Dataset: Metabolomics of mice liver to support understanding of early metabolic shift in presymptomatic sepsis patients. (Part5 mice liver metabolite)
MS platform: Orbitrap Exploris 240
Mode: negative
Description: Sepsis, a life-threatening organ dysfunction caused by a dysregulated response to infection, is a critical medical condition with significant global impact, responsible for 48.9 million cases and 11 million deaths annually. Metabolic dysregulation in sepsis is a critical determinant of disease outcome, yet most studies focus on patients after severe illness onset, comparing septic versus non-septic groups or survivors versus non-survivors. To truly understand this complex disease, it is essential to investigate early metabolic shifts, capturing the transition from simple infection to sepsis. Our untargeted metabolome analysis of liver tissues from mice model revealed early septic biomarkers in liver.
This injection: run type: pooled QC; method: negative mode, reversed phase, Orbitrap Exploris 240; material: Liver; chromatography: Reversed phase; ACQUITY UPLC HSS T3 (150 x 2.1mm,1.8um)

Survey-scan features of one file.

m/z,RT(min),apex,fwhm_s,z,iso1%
356.017,6.33,2.6e5,3,-,-
319.052,6.33,2.2e5,3,-,-
328.073,6.33,2.0e5,3,-,-
297.143,6.33,2.0e5,3,-,-
355.029,6.33,1.7e5,3,-,-
343.148,6.33,1.7e5,3,-,-
372.083,6.33,1.2e5,3,-,-
442.066,6.33,1.2e5,3,-,-
475.011,6.33,1.1e5,3,-,-
331.081,6.33,1.1e5,3,-,-
387.056,6.33,1.0e5,3,-,-
345.125,6.33,1.0e5,3,-,-
498.341,6.33,9.7e4,3,-,-
163.929,6.33,9.2e4,97,-,-
357.025,6.33,9.1e4,3,-,-
318.044,6.33,8.7e4,3,-,-
397.068,6.33,8.5e4,3,-,-
321.049,6.33,8.4e4,3,-,-
365.131,6.33,8.4e4,3,-,-
362.054,6.33,7.7e4,3,-,-
377.027,6.33,7.4e4,3,-,-
370.084,6.33,7.1e4,3,-,-
378.035,6.33,5.2e4,3,-,-
333.077,6.33,5.0e4,3,-,-
230.153,6.33,5.0e4,3,-,-
432.037,6.33,4.3e4,3,-,-
293.151,6.34,2.3e5,3,-,-
407.194,6.34,2.3e5,3,1,22
390.167,6.34,1.0e5,3,1,35
267.081,6.34,7.9e4,2,-,-
749.369,6.34,7.5e4,4,-,-
356.144,6.34,5.1e4,3,-,-
748.866,6.34,4.5e4,4,-,-
438.074,6.34,4.4e4,3,-,-
290.115,6.35,1.9e5,3,-,-
687.311,6.35,7.3e4,3,-,-
676.325,6.36,2.8e5,3,2,93
165.019,6.36,1.9e5,5,-,-
462.182,6.36,1.7e5,3,-,-
869.454,6.36,6.5e4,3,-,-
910.465,6.36,6.0e4,3,-,-
119.908,6.36,5.8e4,3,-,-
582.326,6.37,2.1e5,3,-,-
121.029,6.37,8.4e4,6,-,-
471.189,6.37,7.5e4,3,-,-
259.130,6.37,7.3e4,3,-,-
505.192,6.37,4.2e4,3,-,-
327.135,6.38,1.7e5,3,-,-
408.063,6.38,9.3e4,3,-,-
331.141,6.38,8.7e4,3,-,-
398.034,6.38,7.6e4,3,-,-
193.877,6.39,1.4e5,75,-,-
364.188,6.39,1.1e5,3,1,28
630.289,6.39,9.9e4,3,-,-
808.477,6.39,6.7e4,2,2,89
195.874,6.39,4.9e4,69,-,-
277.123,6.42,1.7e5,3,-,-
313.100,6.42,1.1e5,2,-,-
274.120,6.42,1.0e5,3,-,-
243.890,6.42,8.9e4,22,-,-
372.214,6.42,6.5e4,3,-,-
418.124,6.42,5.5e4,3,-,-
300.193,6.43,7.8e4,3,-,-
699.405,6.43,7.5e4,3,-,-
385.246,6.43,6.6e4,3,-,-
647.327,6.43,6.5e4,3,-,-
414.186,6.43,5.0e4,3,-,-
390.170,6.44,7.9e4,3,-,-
832.469,6.44,7.0e4,3,-,-
784.378,6.44,7.0e4,3,2,87
537.242,6.44,6.3e4,3,2,66
303.924,6.44,5.3e4,3,-,-
946.000,6.44,3.9e4,3,-,-
438.073,6.45,1.1e5,3,-,-
428.045,6.45,9.2e4,3,-,-
407.143,6.45,7.8e4,3,-,-
393.075,6.45,7.8e4,2,-,-
267.947,6.45,6.0e4,3,-,-
277.976,6.45,5.1e4,3,-,-
422.193,6.45,5.0e4,4,-,-
246.038,6.45,4.9e4,3,-,-
882.957,6.45,4.4e4,3,2,55
367.013,6.46,2.8e5,3,-,-
268.096,6.46,1.9e5,3,-,-
331.036,6.46,1.8e5,3,-,-
213.964,6.46,1.4e5,3,-,-
356.984,6.46,1.4e5,3,-,-
332.125,6.46,1.1e5,2,-,-
369.009,6.46,1.1e5,3,-,-
158.082,6.46,9.7e4,3,-,-
321.007,6.46,8.0e4,3,-,-
562.289,6.46,4.2e4,3,-,-
278.125,6.46,4.0e4,4,-,-
444.196,6.47,2.9e5,3,-,-
314.209,6.47,7.5e4,3,-,-
504.211,6.47,5.9e4,3,1,42
389.223,6.47,4.7e4,3,-,-
366.180,6.47,4.1e4,4,-,-
428.201,6.47,3.9e4,5,-,-
388.094,6.48,2.5e5,3,-,-
357.214,6.48,1.8e5,3,-,-
378.065,6.48,1.7e5,3,-,-
380.062,6.48,6.6e4,3,-,-
348.160,6.48,6.6e4,3,-,-
375.170,6.49,9.5e4,3,-,-
332.165,6.49,8.0e4,3,-,-
375.121,6.51,2.8e5,3,-,-
531.279,6.51,1.4e5,3,-,-
504.260,6.51,1.3e5,3,1,25
754.447,6.51,1.2e5,3,-,-
398.018,6.51,1.2e5,3,-,-
361.053,6.51,8.2e4,3,-,-
456.294,6.51,7.8e4,3,-,-
514.288,6.51,5.9e4,3,-,-
387.989,6.51,5.8e4,3,-,-
626.389,6.52,2.7e5,3,-,-
499.239,6.52,1.5e5,5,1,28
307.130,6.52,9.5e4,3,-,-
271.166,6.52,8.6e4,4,-,-
318.110,6.52,8.0e4,2,-,-
614.316,6.52,7.0e4,3,-,-
362.057,6.52,5.9e4,3,-,-
476.050,6.52,4.9e4,2,-,-
377.133,6.53,2.0e5,3,-,-
388.005,6.53,1.9e5,3,-,-
331.128,6.53,1.8e5,3,-,-
544.299,6.53,1.7e5,3,-,-
363.065,6.53,1.7e5,3,-,-
385.246,6.53,1.7e5,5,1,19
389.013,6.53,1.3e5,3,-,-
353.036,6.53,1.3e5,3,-,-
390.002,6.53,1.1e5,3,-,-
399.115,6.53,1.0e5,3,-,-
365.065,6.53,1.0e5,3,-,-
421.223,6.53,9.1e4,5,-,-
404.068,6.53,6.6e4,3,-,-
448.242,6.53,5.5e4,5,-,-
257.049,6.53,4.2e4,3,-,-
489.236,6.54,2.0e5,3,-,-
358.198,6.54,2.0e5,3,-,-
341.968,6.54,8.5e4,3,-,-
331.939,6.54,7.7e4,3,-,-
188.093,6.54,7.7e4,3,-,-
598.235,6.54,6.2e4,3,-,-
865.910,6.54,6.1e4,3,2,82
709.877,6.54,5.7e4,3,2,111
478.181,6.54,5.6e4,4,-,-
321.911,6.54,5.2e4,3,-,-
137.024,6.54,4.7e4,3,-,-
279.968,6.54,4.6e4,3,-,-
533.190,6.55,7.7e4,3,-,-
655.416,6.55,7.6e4,3,-,-
440.035,6.55,6.1e4,3,-,-
786.401,6.55,4.0e4,4,-,-
343.199,6.56,2.5e5,3,-,-
419.197,6.56,1.9e5,3,-,-
780.917,6.56,1.1e5,3,2,84
485.224,6.56,5.5e4,3,-,-
330.204,6.57,2.0e5,3,-,-
632.319,6.57,1.5e5,3,-,-
779.388,6.57,1.3e5,3,2,60
444.197,6.57,1.3e5,3,-,-
710.335,6.57,1.2e5,3,-,-
642.347,6.57,8.7e4,3,-,-
659.338,6.57,8.6e4,3,-,-
316.188,6.58,2.0e5,3,-,-
599.198,6.58,1.9e5,3,1,37
514.300,6.58,8.9e4,2,-,-
521.181,6.58,8.6e4,3,-,-
531.210,6.58,8.2e4,3,-,-
544.188,6.58,6.9e4,3,-,-
430.181,6.58,6.2e4,3,-,-
334.178,6.58,5.5e4,5,-,-
874.428,6.58,4.2e4,3,-,-
357.164,6.59,2.6e5,3,1,16
343.096,6.59,2.2e5,3,-,-
368.036,6.59,1.9e5,3,-,-
576.239,6.59,1.7e5,3,1,32
333.068,6.59,1.4e5,3,-,-
931.454,6.59,1.3e5,3,1,53
370.033,6.59,1.2e5,3,-,-
369.044,6.59,1.2e5,3,-,-
187.007,6.59,7.3e4,3,-,-
371.041,6.59,6.7e4,3,-,-
431.215,6.59,6.3e4,3,-,-
359.141,6.59,6.2e4,3,-,-
384.100,6.59,5.8e4,3,-,-
458.262,6.59,4.8e4,3,-,-
376.070,6.59,4.2e4,3,-,-
634.333,6.60,2.7e5,3,2,65
586.268,6.60,2.7e5,3,-,-
414.186,6.60,1.4e5,3,-,-
311.159,6.60,1.4e5,3,-,-
544.372,6.60,1.2e5,3,-,-
345.097,6.60,1.0e5,3,-,-
342.088,6.60,9.6e4,3,-,-
386.099,6.60,9.0e4,3,-,-
379.146,6.60,8.1e4,3,-,-
401.071,6.60,8.1e4,3,-,-
411.084,6.60,6.6e4,3,-,-
489.027,6.60,6.4e4,3,-,-
458.212,6.60,5.9e4,4,-,-
456.081,6.60,5.9e4,3,-,-
370.154,6.60,5.7e4,3,-,-
380.196,6.60,4.8e4,3,-,-
392.050,6.60,4.3e4,3,-,-
366.146,6.62,2.6e5,3,1,22
644.305,6.62,1.0e5,3,-,-
286.177,6.62,8.2e4,4,-,-
480.139,6.62,6.4e4,3,-,-
380.183,6.62,5.9e4,5,-,-
530.188,6.62,5.5e4,3,-,-
448.170,6.62,5.4e4,3,-,-
501.248,6.62,5.0e4,3,-,-
399.273,6.63,1.9e5,3,-,-
371.266,6.63,1.3e5,3,-,-
680.817,6.63,9.1e4,3,-,-
333.113,6.63,7.5e4,2,-,-
754.903,6.63,5.3e4,3,-,-
525.341,6.64,7.4e4,3,-,-
705.408,6.64,6.1e4,3,-,-
489.124,6.65,8.8e4,3,-,-
421.209,6.65,7.8e4,3,-,-
421.137,6.65,6.3e4,3,-,-
375.131,6.65,6.2e4,3,-,-
411.108,6.65,5.5e4,3,-,-
357.214,6.65,4.9e4,3,-,-
857.957,6.65,4.4e4,3,-,-
605.832,6.65,4.1e4,3,-,-
334.123,6.66,1.8e5,3,-,-
326.209,6.66,1.6e5,3,-,-
897.453,6.66,1.3e5,3,2,85
430.181,6.66,1.3e5,3,-,-
371.230,6.66,1.2e5,3,-,-
350.185,6.66,1.0e5,3,-,-
428.202,6.66,1.0e5,3,-,-
279.084,6.66,8.6e4,3,-,-
159.066,6.66,8.3e4,4,-,-
485.223,6.66,7.5e4,4,-,-
865.019,6.66,6.4e4,3,-,-
905.463,6.66,4.4e4,3,-,-
575.266,6.67,1.4e5,3,2,63
344.183,6.67,1.2e5,3,-,-
360.214,6.67,1.2e5,3,-,-
314.209,6.67,1.1e5,3,-,-
373.188,6.67,8.0e4,3,-,-
429.236,6.67,6.7e4,4,-,-
443.252,6.67,6.1e4,3,-,-
241.119,6.67,4.9e4,3,-,-
576.239,6.68,2.9e5,2,-,-
368.036,6.68,2.6e5,3,-,-
885.488,6.68,2.3e5,3,1,39
370.033,6.68,1.7e5,3,1,37
333.068,6.68,1.3e5,3,-,-
386.099,6.68,1.3e5,3,-,-
401.071,6.68,1.1e5,3,-,-
369.044,6.68,1.1e5,3,-,-
548.270,6.68,1.0e5,3,-,-
392.183,6.68,1.0e5,5,-,-
456.080,6.68,7.6e4,3,-,-
359.141,6.68,7.1e4,3,-,-
638.280,6.68,7.0e4,3,-,-
343.096,6.69,2.3e5,3,-,-
311.159,6.69,1.8e5,3,-,-
342.088,6.69,1.1e5,3,-,-
379.146,6.69,1.1e5,3,-,-
487.109,6.69,1.1e5,3,-,-
345.096,6.69,1.0e5,3,-,-
384.100,6.69,8.9e4,3,-,-
409.092,6.69,8.9e4,3,-,-
411.084,6.69,7.2e4,3,-,-
373.115,6.69,6.9e4,3,-,-
670.312,6.69,6.5e4,3,-,-
376.070,6.69,6.4e4,3,-,-
436.111,6.69,5.4e4,3,-,-
699.864,6.69,4.8e4,3,-,-
641.313,6.69,4.7e4,5,-,-
472.174,6.71,2.1e5,3,-,-
759.406,6.71,1.6e5,3,-,-
393.200,6.71,1.2e5,3,1,35
440.035,6.71,1.2e5,3,-,-
657.845,6.71,1.1e5,3,2,59
364.188,6.71,8.7e4,4,-,-
503.180,6.71,8.5e4,2,-,-
286.177,6.71,7.7e4,3,-,-
394.157,6.71,5.9e4,2,-,-
389.186,6.71,5.7e4,2,-,-
419.121,6.71,4.7e4,3,-,-
549.269,6.72,4.6e4,3,-,-
406.235,6.73,8.0e4,5,-,-
316.167,6.74,2.9e5,3,-,-
350.172,6.74,1.1e5,4,-,-
529.213,6.74,1.1e5,3,-,-
371.230,6.74,1.0e5,3,-,-
405.251,6.74,9.6e4,3,-,-
225.008,6.74,9.0e4,8,-,-
415.220,6.74,7.9e4,3,-,-
479.299,6.74,7.0e4,3,-,-
341.935,6.74,5.6e4,6,-,-
259.130,6.75,3.0e5,3,-,-
487.161,6.75,1.1e5,3,-,-
121.029,6.75,1.1e5,5,-,-
334.177,6.75,1.1e5,3,-,-
452.238,6.75,1.1e5,3,-,-
401.241,6.75,8.7e4,3,-,-
374.222,6.75,7.7e4,3,-,-
753.882,6.75,6.2e4,3,-,-
357.128,6.76,2.9e5,3,-,-
521.299,6.76,2.3e5,3,-,-
879.447,6.76,1.3e5,3,2,106
320.162,6.76,9.6e4,3,-,-
207.012,6.76,8.3e4,3,-,-
384.250,6.76,5.2e4,3,-,-
332.165,6.76,4.7e4,9,-,-
158.082,6.76,4.0e4,5,-,-
300.136,6.76,3.9e4,3,-,-
391.149,6.77,2.0e5,3,-,-
377.081,6.77,1.3e5,3,-,-
360.193,6.77,1.0e5,5,-,-
414.046,6.77,8.5e4,3,-,-
372.214,6.77,7.1e4,3,-,-
784.440,6.77,6.5e4,3,-,-
379.081,6.77,6.2e4,3,-,-
168.989,6.77,5.5e4,4,-,-
420.083,6.77,5.3e4,3,-,-
403.028,6.77,5.3e4,5,-,-
822.484,6.78,1.8e5,3,2,94
159.066,6.78,9.7e4,4,-,-
307.130,6.78,9.6e4,3,-,-
472.243,6.78,8.5e4,3,-,-
115.076,6.78,6.9e4,3,-,-
528.316,6.79,7.0e4,3,-,-
766.413,6.79,6.0e4,3,-,-
321.095,6.79,5.1e4,3,-,-
735.416,6.79,4.4e4,3,-,-
781.389,6.79,3.9e4,3,-,-
469.190,6.80,2.2e5,3,-,-
462.257,6.80,2.2e5,3,1,20
445.267,6.80,1.9e5,3,-,-
399.261,6.80,1.8e5,4,1,19
496.209,6.80,1.6e5,3,-,-
433.213,6.80,1.6e5,3,-,-
486.294,6.80,1.1e5,3,-,-
492.196,6.80,1.0e5,3,1,28
314.172,6.80,8.7e4,3,-,-
390.170,6.80,7.6e4,3,-,-
479.218,6.80,7.4e4,3,-,-
471.186,6.80,6.4e4,3,-,-
458.244,6.80,6.1e4,3,-,-
428.165,6.80,5.4e4,3,-,-
845.453,6.82,2.2e5,3,2,86
364.201,6.82,1.5e5,3,-,-
362.176,6.82,1.2e5,3,-,-
391.220,6.82,1.1e5,3,-,-
293.114,6.82,8.4e4,3,-,-
630.362,6.82,7.6e4,3,-,-
465.185,6.82,5.3e4,3,-,-
366.198,6.82,5.1e4,3,-,-
522.270,6.82,4.1e4,3,-,-
392.219,6.83,1.4e5,3,-,-
503.251,6.83,1.0e5,3,-,-
253.919,6.83,9.3e4,47,-,-
837.459,6.83,6.0e4,3,2,112
600.287,6.83,5.8e4,3,-,-
271.065,6.83,5.1e4,3,-,-
314.209,6.84,2.7e5,3,-,-
330.204,6.84,1.4e5,3,-,-
439.235,6.84,1.1e5,3,-,-
592.372,6.84,7.8e4,4,-,-
606.388,6.84,7.2e4,3,-,-
377.041,6.84,6.3e4,3,-,-
796.372,6.84,6.2e4,3,-,-
331.036,6.84,5.6e4,3,-,-
286.038,6.84,4.5e4,3,-,-
467.210,6.84,4.2e4,3,-,-
629.803,6.85,2.3e5,3,2,79
391.149,6.85,2.3e5,4,-,-
377.081,6.85,1.5e5,4,-,-
230.140,6.85,1.4e5,3,-,-
499.239,6.85,1.4e5,3,-,-
345.143,6.85,1.2e5,4,-,-
852.462,6.85,1.1e5,3,2,94
367.052,6.85,1.0e5,4,-,-
402.021,6.85,9.3e4,4,-,-
545.227,6.85,8.7e4,3,-,-
236.979,6.85,8.6e4,4,-,-
413.131,6.85,8.4e4,9,-,-
247.119,6.85,7.6e4,3,-,-
385.246,6.85,7.0e4,3,-,-
421.223,6.85,7.0e4,3,-,-
563.194,6.85,6.9e4,3,-,-
313.133,6.85,6.5e4,3,-,-
578.356,6.85,5.7e4,3,-,-
445.068,6.85,5.6e4,4,-,-
684.319,6.85,4.9e4,3,-,-
405.025,6.85,4.6e4,3,-,-
418.084,6.85,4.4e4,4,-,-
543.315,6.85,4.1e4,3,-,-
300.193,6.86,2.2e5,3,-,-
301.914,6.86,7.5e4,3,-,-
